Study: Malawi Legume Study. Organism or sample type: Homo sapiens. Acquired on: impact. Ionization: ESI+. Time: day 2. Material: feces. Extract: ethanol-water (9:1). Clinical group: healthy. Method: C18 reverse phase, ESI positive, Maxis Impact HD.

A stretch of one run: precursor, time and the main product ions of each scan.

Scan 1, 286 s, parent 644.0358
BEGIN PEAKS
{641.9534, 56}
{641.2580, 59}
{622.0162, 52}
{614.0931, 54}
{602.0407, 100}
{593.6317, 76}
{589.0901, 62}
{577.7264, 52}
{473.0238, 52}
{430.1465, 57}
{413.9806, 51}
{409.8835, 52}
{339.8913, 52}
{306.9806, 57}
{253.0815, 57}
{166.0923, 78}
{155.0926, 49}
{117.0870, 56}
END PEAKS

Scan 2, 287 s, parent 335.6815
BEGIN PEAKS
{333.1541, 100}
{325.7288, 79}
{315.6733, 64}
{294.0994, 59}
{285.0623, 56}
{250.9331, 67}
{242.2525, 82}
{211.1316, 56}
{211.1090, 62}
{208.0322, 59}
{191.0790, 64}
{173.0714, 82}
{159.0451, 85}
{157.0790, 69}
{149.1230, 64}
{98.9744, 87}
{95.0847, 82}
{86.9592, 56}
END PEAKS

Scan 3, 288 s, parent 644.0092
BEGIN PEAKS
{644.0090, 100}
{641.5087, 9}
{641.3319, 7}
{610.7234, 7}
{607.2450, 11}
{595.9404, 7}
{595.1108, 8}
{576.0220, 8}
{555.3718, 8}
{545.1237, 8}
{544.3385, 24}
{470.7184, 9}
{252.1017, 8}
{207.0396, 8}
{201.0339, 7}
{175.0068, 8}
{138.0590, 7}
{133.0792, 9}
END PEAKS

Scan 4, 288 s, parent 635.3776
BEGIN PEAKS
{635.3826, 100}
{632.6295, 6}
{629.9957, 5}
{533.9518, 5}
{526.3556, 6}
{511.3055, 5}
{460.3481, 23}
{459.3432, 45}
{441.3529, 6}
{366.3171, 6}
{348.0837, 7}
{264.2682, 6}
{243.1554, 6}
{221.1475, 5}
{205.1955, 6}
{199.0211, 10}
{166.0889, 5}
{133.0820, 14}
END PEAKS

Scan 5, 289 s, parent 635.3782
BEGIN PEAKS
{635.3795, 100}
{633.3663, 5}
{586.6530, 4}
{502.3584, 5}
{483.1201, 5}
{477.2867, 5}
{461.3478, 5}
{460.3492, 13}
{459.3392, 37}
{456.1689, 4}
{455.2494, 5}
{383.3320, 5}
{345.1480, 6}
{274.0949, 7}
{243.1564, 5}
{149.0143, 5}
{138.0201, 5}
{115.0193, 5}
END PEAKS

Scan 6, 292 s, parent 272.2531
BEGIN PEAKS
{255.2519, 16}
{255.2210, 4}
{254.2449, 100}
{254.2006, 4}
{254.1805, 4}
{249.1054, 5}
{244.1770, 7}
{236.8486, 8}
{236.2385, 5}
{236.1446, 5}
{224.2318, 20}
{188.1196, 6}
{165.0244, 5}
{141.0202, 7}
{137.0658, 5}
{125.1304, 6}
{86.0614, 5}
{83.0887, 6}
END PEAKS

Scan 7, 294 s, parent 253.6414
BEGIN PEAKS
{252.0604, 8}
{245.1393, 11}
{242.1345, 9}
{236.2269, 18}
{233.1254, 26}
{231.1533, 7}
{225.2348, 7}
{225.1573, 7}
{224.1224, 100}
{215.1219, 17}
{208.0595, 12}
{189.1578, 7}
{167.0444, 7}
{165.0852, 7}
{150.9375, 7}
{137.0642, 11}
{134.0093, 7}
{118.0029, 9}
END PEAKS

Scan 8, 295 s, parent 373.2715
BEGIN PEAKS
{360.0183, 98}
{355.2613, 100}
{339.0132, 84}
{338.6924, 68}
{337.9965, 82}
{329.0446, 62}
{329.0149, 92}
{299.9891, 64}
{297.9826, 76}
{284.1471, 88}
{275.1983, 78}
{257.2221, 76}
{239.1123, 70}
{222.9900, 70}
{165.1349, 64}
{158.0170, 66}
{148.1160, 66}
{99.0426, 66}
END PEAKS

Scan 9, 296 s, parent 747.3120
BEGIN PEAKS
{636.6138, 9}
{633.0757, 16}
{462.1928, 38}
{461.1940, 98}
{460.7856, 10}
{441.3904, 10}
{439.4764, 8}
{383.2591, 8}
{353.1896, 9}
{314.2022, 10}
{300.1363, 26}
{299.1391, 100}
{297.1243, 12}
{241.1264, 15}
{211.0898, 9}
{199.1351, 10}
{184.0755, 9}
{124.0869, 8}
END PEAKS

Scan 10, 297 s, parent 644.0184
BEGIN PEAKS
{644.0139, 100}
{642.2162, 9}
{642.0279, 10}
{614.8028, 9}
{602.0266, 20}
{600.0013, 9}
{527.2768, 10}
{501.0531, 11}
{458.3896, 10}
{367.9138, 10}
{354.0216, 11}
{350.9099, 9}
{344.0957, 9}
{252.9546, 8}
{208.8396, 8}
{207.0077, 13}
{161.0637, 9}
{89.0627, 13}
END PEAKS

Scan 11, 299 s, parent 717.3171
BEGIN PEAKS
{717.3204, 3}
{665.1509, 3}
{655.2840, 3}
{600.7684, 3}
{586.2775, 8}
{585.2743, 16}
{585.2222, 3}
{432.1873, 8}
{431.1767, 16}
{301.1430, 8}
{300.1380, 12}
{299.1367, 100}
{239.1157, 6}
{234.9979, 3}
{189.0519, 5}
{184.0701, 3}
{115.0529, 3}
{110.0676, 2}
END PEAKS

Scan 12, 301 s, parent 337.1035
BEGIN PEAKS
{337.1033, 100}
{335.2198, 12}
{334.9771, 6}
{331.2165, 5}
{330.9205, 5}
{328.8906, 7}
{315.1366, 7}
{297.1296, 6}
{294.9634, 6}
{284.0576, 5}
{276.9355, 5}
{275.1930, 7}
{271.9117, 6}
{271.2045, 7}
{257.1877, 6}
{223.9925, 6}
{187.1488, 7}
{175.1268, 5}
END PEAKS

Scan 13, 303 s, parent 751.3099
BEGIN PEAKS
{717.3386, 10}
{702.9774, 11}
{700.5334, 11}
{685.0061, 10}
{648.4313, 11}
{644.8531, 12}
{641.0493, 10}
{554.9337, 12}
{551.1066, 11}
{467.0413, 11}
{444.1821, 11}
{438.1953, 50}
{437.1900, 100}
{355.1037, 16}
{333.1982, 11}
{206.9996, 11}
{133.0847, 11}
{129.1031, 11}
END PEAKS

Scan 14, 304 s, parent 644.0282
BEGIN PEAKS
{641.5021, 58}
{641.3139, 100}
{638.1826, 54}
{628.0407, 53}
{621.2776, 59}
{606.0425, 56}
{602.0284, 56}
{592.5850, 68}
{588.0330, 61}
{559.0016, 47}
{533.1740, 47}
{467.2538, 58}
{428.1047, 49}
{210.9353, 51}
{196.0966, 70}
{193.0869, 68}
{159.0343, 58}
{133.0861, 93}
END PEAKS

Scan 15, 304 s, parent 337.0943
BEGIN PEAKS
{335.2139, 90}
{333.9548, 63}
{322.2589, 60}
{316.1870, 54}
{294.2107, 52}
{267.9734, 81}
{254.9243, 50}
{232.9859, 58}
{218.0641, 58}
{216.9476, 52}
{170.9014, 100}
{165.0908, 88}
{132.1073, 56}
{120.0791, 48}
{118.0612, 67}
{117.9945, 73}
{111.1155, 60}
{83.0865, 56}
END PEAKS

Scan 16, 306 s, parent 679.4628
BEGIN PEAKS
{679.4614, 100}
{676.6897, 12}
{633.2151, 5}
{622.4869, 5}
{612.9167, 5}
{551.0375, 6}
{481.0892, 5}
{457.1994, 5}
{457.0217, 5}
{413.8237, 7}
{396.2191, 7}
{376.2169, 5}
{340.0356, 6}
{331.1909, 6}
{261.0401, 5}
{221.1356, 5}
{210.9557, 5}
{147.0544, 5}
END PEAKS

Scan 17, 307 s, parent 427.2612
BEGIN PEAKS
{386.2444, 7}
{383.0743, 7}
{340.0940, 7}
{320.9933, 8}
{320.3243, 7}
{308.9514, 8}
{300.9315, 7}
{295.1942, 8}
{286.2456, 23}
{285.2396, 100}
{258.9679, 6}
{247.9469, 6}
{246.9065, 8}
{213.2137, 7}
{191.1407, 8}
{171.0633, 8}
{131.0834, 7}
{109.1007, 12}
END PEAKS

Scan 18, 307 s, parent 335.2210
BEGIN PEAKS
{335.2173, 100}
{333.1935, 26}
{331.0603, 15}
{323.1046, 16}
{304.1106, 20}
{297.0771, 17}
{289.1747, 17}
{287.7376, 17}
{268.7036, 28}
{241.1316, 17}
{238.9792, 16}
{230.1162, 17}
{227.0586, 22}
{214.9882, 17}
{174.0137, 15}
{173.0717, 15}
{169.1440, 16}
{151.0731, 15}
END PEAKS

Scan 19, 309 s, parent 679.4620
BEGIN PEAKS
{679.4610, 100}
{639.0599, 2}
{627.0218, 1}
{622.0338, 2}
{527.9755, 2}
{513.2269, 1}
{489.0632, 1}
{432.1865, 1}
{405.0693, 1}
{399.0437, 1}
{387.1375, 3}
{342.2418, 1}
{336.8695, 1}
{309.0344, 1}
{285.8765, 2}
{204.7741, 1}
{189.0926, 1}
{89.0618, 2}
END PEAKS

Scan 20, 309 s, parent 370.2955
BEGIN PEAKS
{370.2965, 100}
{360.0142, 24}
{358.0014, 28}
{349.0051, 31}
{345.0812, 24}
{339.7102, 25}
{338.9961, 57}
{337.9961, 44}
{317.9961, 30}
{310.1840, 24}
{286.9525, 32}
{272.1951, 31}
{268.9371, 26}
{251.0904, 25}
{238.9481, 26}
{229.9199, 28}
{122.1037, 24}
{85.0307, 68}
END PEAKS

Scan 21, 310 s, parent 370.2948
BEGIN PEAKS
{370.2988, 100}
{358.0013, 12}
{348.9938, 14}
{337.9955, 16}
{329.7086, 11}
{323.7920, 10}
{311.2193, 18}
{269.9424, 12}
{269.1449, 11}
{265.9403, 10}
{263.1099, 12}
{247.9355, 24}
{238.9587, 12}
{221.1301, 10}
{181.1146, 10}
{157.0406, 12}
{147.1244, 12}
{85.0332, 15}
END PEAKS

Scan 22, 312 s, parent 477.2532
BEGIN PEAKS
{473.2795, 5}
{472.2697, 5}
{468.2676, 5}
{467.2697, 42}
{451.2684, 13}
{450.2570, 29}
{449.2553, 100}
{433.2877, 7}
{432.2515, 13}
{431.2422, 31}
{414.2484, 7}
{413.2319, 21}
{397.1968, 5}
{397.1149, 6}
{396.2300, 7}
{395.2227, 7}
{278.1117, 5}
{165.0880, 9}
END PEAKS

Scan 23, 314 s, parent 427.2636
BEGIN PEAKS
{427.2593, 11}
{415.8397, 4}
{414.0341, 5}
{409.2468, 5}
{408.2506, 15}
{404.2293, 4}
{396.0513, 4}
{393.0204, 5}
{390.9014, 5}
{365.2029, 13}
{342.8603, 4}
{286.2435, 15}
{285.2421, 100}
{285.1423, 5}
{254.2414, 8}
{173.1407, 4}
{121.0133, 5}
{110.0869, 3}
END PEAKS

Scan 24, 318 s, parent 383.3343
BEGIN PEAKS
{381.2356, 72}
{381.1308, 64}
{368.3004, 51}
{367.2997, 100}
{365.3223, 93}
{341.2103, 47}
{331.2174, 53}
{326.1588, 56}
{283.2414, 57}
{273.2178, 60}
{246.0427, 50}
{229.1895, 53}
{201.1639, 65}
{187.1538, 49}
{159.1148, 85}
{149.1329, 68}
{127.1121, 64}
{120.0332, 51}
END PEAKS

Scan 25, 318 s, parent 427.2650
BEGIN PEAKS
{427.2679, 18}
{425.2422, 13}
{410.2556, 8}
{408.2485, 23}
{393.9799, 8}
{379.9976, 10}
{374.7637, 9}
{351.9478, 8}
{346.9351, 8}
{286.2471, 30}
{285.2400, 100}
{281.0750, 10}
{255.2446, 8}
{254.2527, 16}
{242.0344, 9}
{216.0600, 8}
{185.2215, 11}
{133.1047, 10}
END PEAKS

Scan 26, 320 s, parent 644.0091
BEGIN PEAKS
{644.0084, 100}
{641.5220, 16}
{640.9982, 9}
{630.0441, 8}
{608.0225, 8}
{601.0436, 8}
{599.0193, 8}
{570.9553, 8}
{511.8066, 8}
{472.1366, 9}
{464.0979, 10}
{387.3058, 8}
{344.9780, 9}
{274.9521, 8}
{222.0537, 8}
{190.0613, 8}
{177.1122, 12}
{165.0921, 14}
END PEAKS

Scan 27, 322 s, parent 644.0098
BEGIN PEAKS
{644.0154, 100}
{640.9805, 14}
{600.0632, 8}
{592.8369, 8}
{582.0331, 8}
{546.7501, 9}
{545.5092, 8}
{520.0192, 9}
{504.1269, 8}
{502.2028, 10}
{498.0336, 9}
{356.2502, 8}
{312.1464, 8}
{257.0808, 8}
{235.8162, 9}
{210.1138, 8}
{176.9290, 10}
{165.0916, 8}
END PEAKS

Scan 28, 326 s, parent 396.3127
BEGIN PEAKS
{396.3128, 100}
{394.2939, 18}
{387.1996, 8}
{380.2814, 8}
{377.4112, 6}
{371.7047, 7}
{369.0061, 8}
{337.2072, 10}
{335.1955, 7}
{326.1489, 9}
{282.2525, 9}
{273.9498, 11}
{212.9084, 7}
{175.0141, 8}
{121.1010, 8}
{99.9788, 7}
{85.0305, 10}
{81.0717, 8}
END PEAKS

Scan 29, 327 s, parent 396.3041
BEGIN PEAKS
{396.3086, 100}
{394.2975, 28}
{381.7910, 10}
{363.1761, 10}
{285.1079, 10}
{273.1171, 11}
{271.0889, 9}
{207.1049, 8}
{206.9312, 9}
{201.1555, 10}
{177.0021, 11}
{175.1517, 19}
{167.0316, 10}
{133.0621, 8}
{123.1183, 14}
{113.9615, 9}
{96.0895, 12}
{85.0309, 25}
END PEAKS

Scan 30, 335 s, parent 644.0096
BEGIN PEAKS
{644.0079, 100}
{642.0948, 8}
{641.8650, 9}
{641.3144, 8}
{631.9243, 11}
{620.5165, 9}
{617.2784, 9}
{604.0568, 9}
{557.2737, 11}
{511.6989, 12}
{463.2178, 12}
{453.8723, 10}
{257.2276, 10}
{229.9391, 9}
{207.0007, 24}
{205.0092, 10}
{154.9302, 8}
{136.9246, 12}
END PEAKS

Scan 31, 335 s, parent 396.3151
BEGIN PEAKS
{396.3123, 100}
{362.9331, 10}
{355.2079, 16}
{337.2002, 16}
{331.0849, 10}
{330.9277, 8}
{325.1656, 10}
{305.1095, 11}
{287.0957, 9}
{229.9343, 9}
{222.8870, 12}
{187.1349, 9}
{161.1321, 19}
{152.8940, 10}
{151.1435, 10}
{133.1042, 17}
{124.0499, 8}
{115.9595, 14}
END PEAKS

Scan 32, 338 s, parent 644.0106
BEGIN PEAKS
{644.0174, 100}
{616.3248, 12}
{612.5188, 8}
{575.3373, 10}
{571.0299, 6}
{558.2896, 8}
{557.2867, 29}
{540.2603, 16}
{539.2734, 6}
{484.5344, 6}
{363.0500, 6}
{317.0502, 7}
{264.2659, 15}
{236.9881, 7}
{236.9307, 6}
{213.9697, 10}
{208.9600, 8}
{136.9226, 7}
END PEAKS

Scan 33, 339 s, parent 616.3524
BEGIN PEAKS
{616.3496, 33}
{558.0139, 81}
{540.0041, 100}
{455.9866, 48}
{413.9764, 37}
{351.9570, 35}
{331.9522, 55}
{329.9556, 35}
{309.9537, 46}
{289.9389, 50}
{287.9495, 43}
{269.9348, 46}
{247.9282, 70}
{246.9179, 46}
{245.9362, 87}
{243.9410, 86}
{232.9192, 41}
{183.9532, 35}
END PEAKS

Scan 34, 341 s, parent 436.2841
BEGIN PEAKS
{436.2876, 100}
{422.2505, 14}
{418.2675, 16}
{401.1229, 13}
{375.3078, 13}
{300.2314, 10}
{287.1379, 9}
{282.2757, 21}
{264.2684, 32}
{262.1046, 15}
{195.1172, 11}
{173.0228, 14}
{165.1291, 12}
{154.9270, 10}
{135.1115, 11}
{119.0511, 9}
{99.9892, 12}
{84.0925, 9}
END PEAKS

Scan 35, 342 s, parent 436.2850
BEGIN PEAKS
{434.6823, 31}
{434.3371, 51}
{417.2211, 31}
{416.2461, 31}
{401.9276, 29}
{399.0834, 34}
{394.9923, 32}
{367.1941, 39}
{296.1505, 38}
{264.2661, 100}
{239.9707, 32}
{221.1202, 42}
{207.0057, 32}
{173.0181, 30}
{146.9950, 41}
{110.0971, 29}
{85.1035, 29}
{81.0710, 29}
END PEAKS

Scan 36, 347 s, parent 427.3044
BEGIN PEAKS
{427.3053, 100}
{415.9786, 8}
{410.2947, 8}
{408.3193, 7}
{407.3217, 8}
{391.2230, 9}
{380.1877, 8}
{376.2634, 10}
{376.1930, 8}
{375.0458, 8}
{363.0604, 7}
{328.7786, 8}
{285.2333, 8}
{253.2681, 7}
{252.0029, 15}
{249.9853, 12}
{155.1024, 9}
{99.9899, 8}
END PEAKS

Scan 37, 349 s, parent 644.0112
BEGIN PEAKS
{644.0116, 100}
{642.3477, 11}
{616.3201, 13}
{582.3016, 9}
{580.3010, 16}
{559.2941, 17}
{558.2847, 20}
{557.2847, 48}
{540.2676, 16}
{539.2657, 38}
{320.1207, 10}
{317.0619, 13}
{230.9048, 12}
{213.9666, 27}
{207.0023, 10}
{190.9505, 9}
{154.9333, 13}
{136.9218, 16}
END PEAKS

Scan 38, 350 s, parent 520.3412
BEGIN PEAKS
{520.3431, 76}
{517.3838, 5}
{511.5133, 5}
{473.9705, 7}
{458.9440, 5}
{419.0224, 6}
{372.2208, 5}
{337.2838, 6}
{259.1149, 12}
{195.0795, 5}
{185.0707, 9}
{184.0726, 100}
{174.0093, 5}
{132.0488, 7}
{124.9986, 10}
{105.1103, 13}
{104.1073, 25}
{95.0931, 6}
END PEAKS

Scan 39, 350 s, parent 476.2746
BEGIN PEAKS
{476.2786, 100}
{467.2149, 6}
{458.5371, 5}
{455.3401, 5}
{434.2373, 18}
{433.2375, 44}
{433.1866, 8}
{415.2175, 23}
{339.2857, 12}
{331.2174, 8}
{313.2749, 20}
{313.1173, 6}
{212.1037, 6}
{194.9998, 5}
{165.0965, 6}
{156.0129, 5}
{136.9316, 7}
{86.0981, 7}
END PEAKS

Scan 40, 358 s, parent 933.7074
BEGIN PEAKS
{637.4600, 9}
{636.4593, 40}
{635.4556, 100}
{633.4482, 5}
{632.4467, 6}
{631.4290, 11}
{477.2773, 5}
{374.2274, 5}
{373.2268, 6}
{369.1908, 12}
{356.2190, 19}
{355.2155, 98}
{339.2821, 5}
{338.2018, 5}
{337.2054, 49}
{319.1944, 9}
{261.0955, 5}
{225.0835, 5}
END PEAKS

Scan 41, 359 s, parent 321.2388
BEGIN PEAKS
{321.2379, 100}
{319.2219, 13}
{319.1360, 10}
{299.2166, 9}
{299.0118, 5}
{284.7062, 6}
{281.2589, 11}
{278.1246, 6}
{239.1880, 6}
{235.1445, 7}
{199.1737, 8}
{181.2015, 5}
{179.1463, 7}
{167.0358, 5}
{155.0457, 5}
{121.0963, 7}
{95.0182, 7}
{85.1028, 11}
END PEAKS

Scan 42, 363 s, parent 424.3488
BEGIN PEAKS
{408.3093, 21}
{375.1133, 14}
{373.0290, 17}
{372.0381, 16}
{365.2579, 15}
{359.2818, 17}
{357.2340, 15}
{355.2057, 25}
{353.3050, 23}
{324.2523, 22}
{323.1957, 15}
{291.1850, 25}
{208.0990, 15}
{163.1450, 16}
{144.1006, 17}
{138.0536, 17}
{123.1222, 25}
{85.0295, 100}
END PEAKS

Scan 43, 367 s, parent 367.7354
BEGIN PEAKS
{313.2092, 32}
{293.1594, 15}
{288.1137, 14}
{286.1476, 24}
{281.2029, 14}
{277.1537, 100}
{275.1516, 91}
{268.1457, 19}
{258.0379, 19}
{257.1404, 15}
{244.0195, 14}
{184.0710, 36}
{172.9521, 14}
{167.0425, 20}
{149.0358, 12}
{143.0028, 12}
{122.9112, 12}
{112.9902, 20}
END PEAKS

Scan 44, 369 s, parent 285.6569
BEGIN PEAKS
{277.1562, 53}
{276.7064, 39}
{276.1567, 31}
{275.1459, 42}
{274.1440, 29}
{270.7619, 30}
{268.1385, 52}
{266.1510, 43}
{228.9734, 23}
{219.0225, 22}
{203.0846, 26}
{184.0715, 100}
{149.0110, 34}
{130.9980, 38}
{124.9968, 27}
{113.0574, 27}
{104.1108, 33}
{86.0984, 30}
END PEAKS

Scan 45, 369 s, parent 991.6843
BEGIN PEAKS
{991.6710, 57}
{662.6685, 3}
{518.3334, 7}
{498.3477, 7}
{497.3442, 26}
{496.3426, 100}
{483.2703, 3}
{479.3236, 4}
{478.3327, 3}
{460.2625, 8}
{459.2432, 3}
{442.6996, 3}
{275.1553, 3}
{258.1100, 4}
{185.0771, 6}
{184.0732, 57}
{155.0870, 3}
{104.1078, 22}
END PEAKS

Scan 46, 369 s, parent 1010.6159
BEGIN PEAKS
{803.6840, 10}
{763.0074, 8}
{745.6622, 8}
{669.7853, 7}
{519.3342, 38}
{518.3208, 100}
{518.2525, 9}
{496.3362, 21}
{475.2480, 7}
{460.2537, 10}
{459.2534, 100}
{416.2385, 9}
{394.1699, 7}
{388.9091, 8}
{344.8777, 9}
{257.1515, 7}
{138.0511, 10}
{104.1083, 49}
END PEAKS

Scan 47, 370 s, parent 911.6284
BEGIN PEAKS
{911.6308, 100}
{873.3970, 7}
{777.5269, 7}
{634.2632, 7}
{518.3220, 16}
{515.3353, 7}
{477.3387, 7}
{408.0626, 6}
{356.2912, 6}
{316.1060, 8}
{313.2657, 11}
{277.2787, 11}
{258.1032, 9}
{196.0031, 7}
{184.0709, 11}
{163.1469, 7}
{146.9825, 7}
{104.1068, 14}
END PEAKS

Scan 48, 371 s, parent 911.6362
BEGIN PEAKS
{911.6363, 100}
{860.4476, 9}
{685.1537, 9}
{572.7150, 8}
{568.0205, 8}
{550.0393, 11}
{519.3237, 7}
{518.3300, 8}
{497.3452, 7}
{483.0004, 9}
{477.2983, 8}
{398.7916, 7}
{330.0854, 7}
{262.2553, 7}
{204.0879, 9}
{184.0709, 21}
{138.0583, 9}
{104.1072, 8}
END PEAKS

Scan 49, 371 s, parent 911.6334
BEGIN PEAKS
{911.6309, 100}
{865.0933, 5}
{708.0934, 5}
{649.4987, 4}
{597.6594, 6}
{556.6244, 5}
{538.2947, 5}
{518.3218, 11}
{517.3071, 11}
{515.3269, 6}
{496.3398, 5}
{467.1269, 5}
{443.2130, 5}
{331.2310, 6}
{314.2833, 4}
{199.1250, 4}
{126.0559, 7}
{104.1067, 19}
END PEAKS

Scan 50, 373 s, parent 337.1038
BEGIN PEAKS
{337.1013, 100}
{335.2560, 5}
{331.2156, 4}
{313.0031, 4}
{304.6882, 6}
{303.2320, 4}
{285.1099, 5}
{277.2112, 4}
{249.1278, 4}
{245.0566, 7}
{234.9909, 4}
{212.9103, 6}
{210.9684, 4}
{207.1003, 4}
{166.1555, 4}
{151.1003, 4}
{118.0029, 5}
{91.0604, 4}
END PEAKS

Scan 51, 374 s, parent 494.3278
BEGIN PEAKS
{479.3330, 1}
{478.3278, 6}
{354.3011, 1}
{353.3013, 4}
{314.2738, 2}
{313.2734, 5}
{258.1130, 2}
{185.0761, 6}
{184.0722, 100}
{166.0650, 1}
{124.9994, 9}
{104.1082, 39}
{86.0981, 4}
END PEAKS

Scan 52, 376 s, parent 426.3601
BEGIN PEAKS
{426.3574, 100}
{424.7755, 2}
{424.3884, 2}
{424.3404, 26}
{424.2834, 4}
{416.7431, 2}
{409.3329, 2}
{408.6925, 2}
{357.2209, 2}
{327.2396, 1}
{255.1659, 1}
{248.9539, 1}
{241.1471, 2}
{199.1654, 2}
{190.9590, 2}
{184.0749, 2}
{125.1018, 2}
{85.0307, 16}
END PEAKS

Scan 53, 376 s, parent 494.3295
BEGIN PEAKS
{492.3364, 1}
{491.3363, 1}
{478.3313, 4}
{354.2999, 2}
{353.3053, 15}
{314.2744, 1}
{313.2739, 3}
{258.1107, 3}
{186.0795, 3}
{185.0751, 1}
{184.0728, 100}
{181.0271, 1}
{166.0578, 1}
{125.0002, 9}
{105.1111, 3}
{104.1079, 39}
{98.9424, 2}
{86.0989, 6}
END PEAKS

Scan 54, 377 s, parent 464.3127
BEGIN PEAKS
{464.3162, 100}
{447.3329, 13}
{438.0179, 11}
{427.1105, 9}
{417.2474, 9}
{390.2811, 8}
{350.0737, 9}
{327.2889, 11}
{311.3151, 9}
{310.3105, 38}
{293.3028, 24}
{292.3002, 58}
{268.1201, 8}
{189.0483, 8}
{186.0845, 9}
{144.0990, 10}
{93.0732, 10}
{81.0717, 8}
END PEAKS

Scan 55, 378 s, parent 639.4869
BEGIN PEAKS
{639.4896, 81}
{600.9026, 2}
{578.7643, 2}
{376.2417, 11}
{375.2420, 38}
{362.2454, 2}
{359.2291, 3}
{358.2355, 19}
{358.1909, 2}
{357.2305, 78}
{343.2157, 2}
{341.2192, 3}
{340.2215, 16}
{339.2191, 100}
{337.0995, 3}
{322.2180, 4}
{321.2074, 14}
{229.0575, 2}
END PEAKS

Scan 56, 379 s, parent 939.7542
BEGIN PEAKS
{643.4822, 1}
{642.4935, 1}
{641.4927, 10}
{640.4909, 40}
{639.4875, 100}
{376.2434, 3}
{375.2401, 21}
{359.2338, 1}
{358.2325, 8}
{357.2296, 41}
{345.2353, 12}
{343.2116, 1}
{341.2241, 1}
{340.2226, 8}
{339.2191, 38}
{322.2113, 2}
{321.2083, 10}
END PEAKS

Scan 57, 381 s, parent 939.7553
BEGIN PEAKS
{645.5068, 1}
{643.4846, 2}
{642.4960, 1}
{641.4924, 12}
{640.4917, 43}
{640.3981, 2}
{639.4879, 100}
{376.2433, 3}
{375.2413, 20}
{359.2344, 2}
{358.2329, 7}
{357.2307, 44}
{345.2352, 6}
{341.2202, 1}
{340.2229, 8}
{339.2202, 39}
{322.2094, 2}
{321.2096, 8}
END PEAKS

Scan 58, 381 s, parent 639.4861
BEGIN PEAKS
{639.4868, 90}
{379.2426, 4}
{376.2470, 16}
{375.2412, 48}
{375.2052, 4}
{359.2379, 4}
{358.2354, 20}
{357.2312, 92}
{357.1644, 4}
{355.2052, 4}
{341.2281, 4}
{340.2238, 20}
{339.2195, 100}
{339.1719, 4}
{321.2099, 14}
{274.0894, 5}
{186.8474, 3}
{165.0892, 4}
END PEAKS

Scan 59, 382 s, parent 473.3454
BEGIN PEAKS
{473.3445, 100}
{463.7575, 8}
{457.2102, 6}
{408.1880, 6}
{397.1029, 6}
{357.2309, 12}
{348.9711, 8}
{339.2245, 6}
{337.1131, 8}
{299.2451, 6}
{269.0825, 6}
{175.1324, 11}
{145.0515, 7}
{140.0652, 6}
{130.0928, 6}
{118.0000, 6}
{95.0890, 7}
{87.0464, 6}
END PEAKS

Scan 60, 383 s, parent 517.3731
BEGIN PEAKS
{517.3727, 100}
{515.2457, 15}
{489.0856, 8}
{467.0729, 8}
{459.2433, 43}
{367.0296, 11}
{359.2583, 7}
{319.1894, 8}
{300.1138, 9}
{294.1306, 8}
{268.8496, 7}
{222.0500, 7}
{214.0462, 6}
{184.0741, 20}
{162.0855, 7}
{140.0686, 10}
{128.9549, 9}
{104.1076, 9}
END PEAKS
